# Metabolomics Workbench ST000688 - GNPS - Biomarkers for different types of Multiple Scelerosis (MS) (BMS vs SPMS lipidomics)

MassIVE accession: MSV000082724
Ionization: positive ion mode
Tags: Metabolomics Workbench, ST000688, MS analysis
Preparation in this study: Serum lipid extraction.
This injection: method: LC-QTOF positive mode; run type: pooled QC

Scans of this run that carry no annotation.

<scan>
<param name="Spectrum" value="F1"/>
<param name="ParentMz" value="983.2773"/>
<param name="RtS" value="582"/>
<mass_to_charge>208.033 221.083 281.047 300.064 341.017 355.065 356.074 358.072 417.038 429.089 430.088 431.089 432.088 503.106 504.105 821.667 898.699 898.751 921.693 921.749 966.248 983.281</mass_to_charge>
<ab>3 3 3 4 2 3 6 4 2 6 6 4 6 3 4 2 10 2 12 7 5 100</ab>
</scan>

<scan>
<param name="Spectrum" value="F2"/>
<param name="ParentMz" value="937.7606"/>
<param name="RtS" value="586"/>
<mass_to_charge>88.111 184.072 339.289 340.296 576.509 597.491 616.501 624.521 625.518 626.522 628.539 649.517 655.563 745.623 771.648 825.723 877.594 902.716 919.802 920.744 934.730 937.762</mass_to_charge>
<ab>1 1 1 2 1 1 3 1 8 15 3 1 1 1 1 2 2 2 1 7 2 100</ab>
</scan>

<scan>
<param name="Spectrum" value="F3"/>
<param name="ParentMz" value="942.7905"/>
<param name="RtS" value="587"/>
<mass_to_charge>201.163 203.179 267.210 269.226 285.221 287.236 337.273 339.289 359.260 595.471 597.487 621.487 623.504 643.470 645.488 647.502 649.520 671.504 925.729</mass_to_charge>
<ab>5 4 5 5 6 4 12 11 3 4 41 63 100 7 14 11 4 4 33</ab>
</scan>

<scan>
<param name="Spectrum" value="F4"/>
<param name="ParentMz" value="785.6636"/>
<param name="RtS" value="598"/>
<mass_to_charge>184.073 185.078 495.444 503.403 507.442 557.454 563.506 585.486 726.500 767.637 767.758 783.156 785.659</mass_to_charge>
<ab>14 2 1 1 1 1 1 1 1 1 1 1 100</ab>
</scan>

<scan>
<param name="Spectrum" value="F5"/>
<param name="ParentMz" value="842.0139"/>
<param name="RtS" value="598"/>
<mass_to_charge>184.072 264.268 265.269 313.273 495.442 521.453 523.481 543.442 545.451 547.472 549.483 569.454 575.506 577.517 579.513 597.485 599.505 603.528 785.657 807.695 823.788 825.693</mass_to_charge>
<ab>27 16 12 16 10 34 31 18 49 14 10 56 100 37 21 17 39 33 12 9 22 51</ab>
</scan>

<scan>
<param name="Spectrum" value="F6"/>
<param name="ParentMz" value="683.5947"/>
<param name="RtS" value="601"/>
<mass_to_charge>73.030 89.005 115.020 143.016 161.024 355.067 401.264 413.307 431.318 579.537 623.299 665.505 666.582 683.603</mass_to_charge>
<ab>1 2 3 17 5 1 2 25 2 7 4 3 4 100</ab>
</scan>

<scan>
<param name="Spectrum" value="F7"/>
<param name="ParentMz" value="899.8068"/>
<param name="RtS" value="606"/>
<mass_to_charge>339.284 551.494 575.496 576.505 577.511 578.512 597.486 598.490 599.496 600.502 601.511 602.518 603.526 604.529 624.506 625.510 626.517 627.526 628.531 864.745 882.755 896.882</mass_to_charge>
<ab>5 5 7 13 19 11 6 21 49 71 74 87 46 42 5 11 12 6 6 12 100 5</ab>
</scan>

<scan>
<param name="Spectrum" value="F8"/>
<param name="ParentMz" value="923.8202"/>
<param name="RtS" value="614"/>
<mass_to_charge>287.238 313.254 337.275 339.290 575.504 576.509 577.521 578.524 601.520 602.524 603.536 604.539 622.493 623.505 624.508 625.520 626.524 628.538 649.520 650.524 888.758 906.766</mass_to_charge>
<ab>8 7 8 11 54 100 49 75 45 96 28 51 11 26 56 25 47 8 22 51 7 86</ab>
</scan>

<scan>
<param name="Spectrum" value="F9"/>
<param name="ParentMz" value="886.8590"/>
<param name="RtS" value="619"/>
<mass_to_charge>245.226 261.220 263.236 337.273 339.289 563.502 573.488 575.503 577.517 587.503 589.518 591.534 599.503 601.519 603.533 606.618 613.519 615.533 627.534 851.749 869.760 883.928</mass_to_charge>
<ab>1 2 4 2 2 3 2 4 2 60 100 9 52 53 5 2 6 2 2 4 36 2</ab>
</scan>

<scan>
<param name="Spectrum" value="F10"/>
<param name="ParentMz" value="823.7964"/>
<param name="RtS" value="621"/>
<mass_to_charge>211.204 239.236 265.252 313.274 521.457 522.459 523.473 524.476 549.489 550.492 551.504 552.507 577.520 578.523 580.538 605.550 606.554 806.733 821.099</mass_to_charge>
<ab>1 2 1 1 5 8 37 66 41 100 13 26 21 58 1 2 6 3 2</ab>
</scan>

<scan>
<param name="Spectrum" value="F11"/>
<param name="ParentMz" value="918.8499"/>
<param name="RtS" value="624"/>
<mass_to_charge>88.112 264.268 612.885 613.892 614.623 614.896 615.898 880.746 918.863</mass_to_charge>
<ab>2 4 6 82 5 100 7 8 36</ab>
</scan>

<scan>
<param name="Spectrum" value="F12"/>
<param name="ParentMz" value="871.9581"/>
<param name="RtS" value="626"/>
<mass_to_charge>263.254 527.482 545.498 551.507 573.489 574.487 575.504 576.513 577.518 579.541 591.527 597.505 598.494 599.507 600.498 601.519 837.753 839.747 853.758 854.736 855.736 857.768</mass_to_charge>
<ab>8 11 25 12 30 17 100 15 46 10 13 13 13 49 10 95 8 30 8 30 31 96</ab>
</scan>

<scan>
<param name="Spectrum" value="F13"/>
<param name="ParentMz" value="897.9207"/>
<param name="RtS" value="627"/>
<mass_to_charge>264.268 265.271 266.276 287.234 551.507 575.499 576.504 577.521 593.535 599.503 600.507 601.518 602.519 614.627 615.630 616.630 617.631 624.522 625.523 880.748 881.760 895.765</mass_to_charge>
<ab>98 100 20 31 57 19 41 93 18 81 38 55 17 37 73 71 61 16 35 31 47 33</ab>
</scan>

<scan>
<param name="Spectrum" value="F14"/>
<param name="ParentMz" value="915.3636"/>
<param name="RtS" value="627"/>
<mass_to_charge>263.238 265.254 339.289 575.504 577.519 599.503 601.518 603.534 605.550 609.867 610.873 611.880 612.885 613.892 614.900 616.536 617.550 627.535 633.639 883.784 897.875 898.784</mass_to_charge>
<ab>2 2 2 2 5 11 23 21 2 7 85 100 63 21 3 1 1 6 1 3 3 1</ab>
</scan>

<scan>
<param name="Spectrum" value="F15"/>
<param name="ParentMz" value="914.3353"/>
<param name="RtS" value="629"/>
<mass_to_charge>589.519 591.533 592.537 593.542 599.503 601.517 603.534 609.865 610.873 611.880 612.885 613.890 615.533 617.549 627.532 629.550 632.636 634.650 896.874 897.788 905.758 914.329</mass_to_charge>
<ab>11 7 11 13 7 53 8 26 33 24 14 6 63 51 16 7 15 24 26 21 45 100</ab>
</scan>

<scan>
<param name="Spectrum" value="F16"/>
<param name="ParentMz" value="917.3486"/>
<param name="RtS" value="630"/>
<mass_to_charge>603.525 611.879 612.886 613.891 614.894 617.546 618.549 900.869 917.348</mass_to_charge>
<ab>1 5 61 33 3 1 1 1 100</ab>
</scan>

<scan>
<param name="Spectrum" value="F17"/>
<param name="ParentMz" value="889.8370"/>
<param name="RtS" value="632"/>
<mass_to_charge>263.236 265.252 575.503 576.506 577.520 578.520 587.503 588.506 589.518 590.522 591.534 592.538 601.518 602.522 603.534 604.538 615.534 616.537 854.765 871.867 872.779 886.944</mass_to_charge>
<ab>3 2 6 12 3 5 4 7 51 100 41 78 38 86 12 25 8 18 3 3 20 3</ab>
</scan>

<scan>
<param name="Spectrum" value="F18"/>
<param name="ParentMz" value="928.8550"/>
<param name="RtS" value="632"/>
<mass_to_charge>315.268 316.272 577.518 578.524 579.527 599.502 603.534 604.539 605.544 606.553 607.557 626.523 627.531 628.539 629.543 630.555 631.562 653.551 654.556 655.558 893.791 911.801</mass_to_charge>
<ab>8 8 17 39 47 8 14 39 41 13 16 14 31 51 72 11 19 10 39 56 13 100</ab>
</scan>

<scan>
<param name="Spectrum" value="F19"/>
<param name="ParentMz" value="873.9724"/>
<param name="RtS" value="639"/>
<mass_to_charge>263.237 265.254 339.289 552.499 573.490 574.492 575.502 576.504 577.518 578.527 591.534 599.502 600.507 601.518 602.522 603.534 617.550 838.736 855.782 856.751 857.761 870.757</mass_to_charge>
<ab>4 5 3 7 6 13 100 54 58 11 44 13 33 72 9 43 8 6 8 24 8 40</ab>
</scan>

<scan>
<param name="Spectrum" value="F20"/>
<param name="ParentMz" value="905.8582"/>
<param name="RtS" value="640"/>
<mass_to_charge>265.250 575.504 576.508 577.514 578.517 579.526 580.529 601.519 602.522 603.528 604.535 605.542 606.547 607.557 608.562 630.557 631.562 632.567 870.789 888.801 902.908</mass_to_charge>
<ab>2 5 9 2 3 3 3 5 22 53 81 100 92 39 35 2 7 12 3 17 2</ab>
</scan>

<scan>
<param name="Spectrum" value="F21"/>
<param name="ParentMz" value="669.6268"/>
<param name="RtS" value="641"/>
<mass_to_charge>135.116 147.117 148.120 149.129 162.135 175.147 176.152 216.184 219.210 243.211 244.215 245.217 258.230 260.242 261.254 288.275 369.352 370.169 370.356 371.359 372.363 669.628</mass_to_charge>
<ab>2 3 2 2 2 1 2 1 1 2 2 2 2 1 1 1 19 1 75 100 41 62</ab>
</scan>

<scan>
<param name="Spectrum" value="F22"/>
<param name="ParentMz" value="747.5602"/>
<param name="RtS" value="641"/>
<mass_to_charge>109.100 121.101 123.116 135.115 147.117 149.134 161.132 165.165 175.148 203.179 229.196 233.224 243.213 257.226 287.270 319.195 337.205 369.352 379.214 379.286 687.531 747.562</mass_to_charge>
<ab>1 1 1 1 2 2 2 2 1 2 1 1 1 1 1 23 8 36 14 1 2 100</ab>
</scan>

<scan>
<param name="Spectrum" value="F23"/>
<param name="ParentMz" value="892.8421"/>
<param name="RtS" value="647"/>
<mass_to_charge>239.238 265.253 267.268 341.305 551.505 576.511 577.521 578.521 579.536 590.522 591.533 592.539 593.546 594.559 595.554 604.541 605.551 606.553 607.559 618.555 619.565 875.810</mass_to_charge>
<ab>5 8 3 3 7 4 99 7 84 5 15 20 46 5 4 9 100 4 4 5 35 4</ab>
</scan>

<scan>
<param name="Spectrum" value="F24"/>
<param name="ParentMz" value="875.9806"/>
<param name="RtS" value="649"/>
<mass_to_charge>247.241 265.251 266.255 313.270 551.500 575.502 576.505 576.604 577.516 578.521 579.532 579.558 601.517 602.520 603.534 604.538 605.545 857.735 858.763 858.862 859.770 872.974</mass_to_charge>
<ab>1 1 1 2 2 26 48 2 100 40 6 1 18 48 42 6 4 2 15 2 4 2</ab>
</scan>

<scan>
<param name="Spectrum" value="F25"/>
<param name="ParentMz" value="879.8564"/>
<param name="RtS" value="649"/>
<mass_to_charge>239.236 265.251 266.256 267.267 551.502 552.504 577.519 578.522 579.533 580.537 605.550 606.554 607.564 608.568 862.791 876.981</mass_to_charge>
<ab>1 2 1 1 1 2 60 95 56 90 54 100 1 2 4 3</ab>
</scan>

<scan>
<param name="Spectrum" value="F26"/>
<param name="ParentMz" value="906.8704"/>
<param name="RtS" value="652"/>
<mass_to_charge>265.252 266.257 575.503 576.507 577.519 578.524 579.527 603.535 604.539 605.545 606.555 607.560 608.570 609.573 631.566 632.571 633.580 889.816 903.917</mass_to_charge>
<ab>2 1 1 3 29 3 3 21 59 89 70 100 13 15 2 5 26 5 2</ab>
</scan>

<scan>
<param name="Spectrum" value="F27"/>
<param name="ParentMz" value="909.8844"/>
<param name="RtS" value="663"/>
<mass_to_charge>578.522 579.531 580.537 581.542 605.549 606.554 607.557 608.564 609.571 610.575 625.515 627.532 634.581 635.592 636.598 885.783 892.833 906.846 906.908</mass_to_charge>
<ab>4 27 37 2 10 36 87 100 38 31 3 4 4 21 36 4 2 2 2</ab>
</scan>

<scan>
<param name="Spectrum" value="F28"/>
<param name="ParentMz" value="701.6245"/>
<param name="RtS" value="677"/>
<mass_to_charge>184.072 315.193 333.204 333.276 370.352 563.441 603.526 660.632 678.635 699.264 701.621</mass_to_charge>
<ab>2 1 18 2 2 4 3 6 3 2 100</ab>
</scan>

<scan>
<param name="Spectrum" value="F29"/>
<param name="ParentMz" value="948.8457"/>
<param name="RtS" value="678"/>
<mass_to_charge>549.487 551.506 563.504 565.514 565.524 577.518 579.539 591.534 593.542 605.545 621.596 635.596 647.597 649.612 661.610 675.627 677.640 689.646 939.840 945.822 945.865 948.853</mass_to_charge>
<ab>2 3 4 2 2 10 5 7 3 5 2 2 7 16 8 17 3 2 18 2 2 100</ab>
</scan>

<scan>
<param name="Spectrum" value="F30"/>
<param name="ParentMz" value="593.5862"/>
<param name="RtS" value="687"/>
<mass_to_charge>71.088 355.070 356.064 591.505 591.683 593.587</mass_to_charge>
<ab>3 1 1 2 3 100</ab>
</scan>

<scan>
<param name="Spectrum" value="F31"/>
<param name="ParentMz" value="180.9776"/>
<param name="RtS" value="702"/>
<mass_to_charge>54.986 61.066 69.071 77.037 98.974 103.113 103.116 103.953 105.034 117.052 121.120 138.971 139.923 139.973 140.003 153.066 163.033 164.133 180.978</mass_to_charge>
<ab>12 30 2 14 100 14 5 8 8 20 15 30 7 16 13 3 10 7 15</ab>
</scan>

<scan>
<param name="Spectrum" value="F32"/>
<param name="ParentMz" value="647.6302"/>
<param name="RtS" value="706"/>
<mass_to_charge>57.071 71.085 85.101 127.147 441.291 587.336 645.552 647.634</mass_to_charge>
<ab>1 1 1 1 1 1 1 100</ab>
</scan>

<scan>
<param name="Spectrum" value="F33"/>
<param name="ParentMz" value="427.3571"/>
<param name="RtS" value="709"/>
<mass_to_charge>57.071 62.983 71.086 88.112 102.129 104.992 121.099 139.111 149.018 149.096 165.090 185.116 191.107 203.109 203.127 205.122 262.980 297.241 315.252 341.136 344.984 427.357</mass_to_charge>
<ab>2 3 2 3 3 3 4 8 1 1 25 37 1 2 8 3 18 4 9 1 29 100</ab>
</scan>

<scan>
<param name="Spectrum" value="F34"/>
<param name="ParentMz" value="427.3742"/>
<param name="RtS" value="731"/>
<mass_to_charge>62.983 71.087 102.128 104.992 105.029 121.100 139.111 149.019 185.116 203.129 226.995 262.981 263.983 297.243 315.254 324.326 340.261 344.985 345.989 367.203 383.178 427.370</mass_to_charge>
<ab>4 3 6 4 4 7 17 6 80 17 3 22 3 10 18 4 3 28 4 3 6 100</ab>
</scan>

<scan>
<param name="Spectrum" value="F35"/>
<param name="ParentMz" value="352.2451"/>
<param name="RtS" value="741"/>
<mass_to_charge>74.097 86.097 88.115 104.992 187.998 232.919 270.003 291.927 291.968 292.861 334.237 352.247</mass_to_charge>
<ab>100 1 2 1 1 2 4 2 2 1 3 27</ab>
</scan>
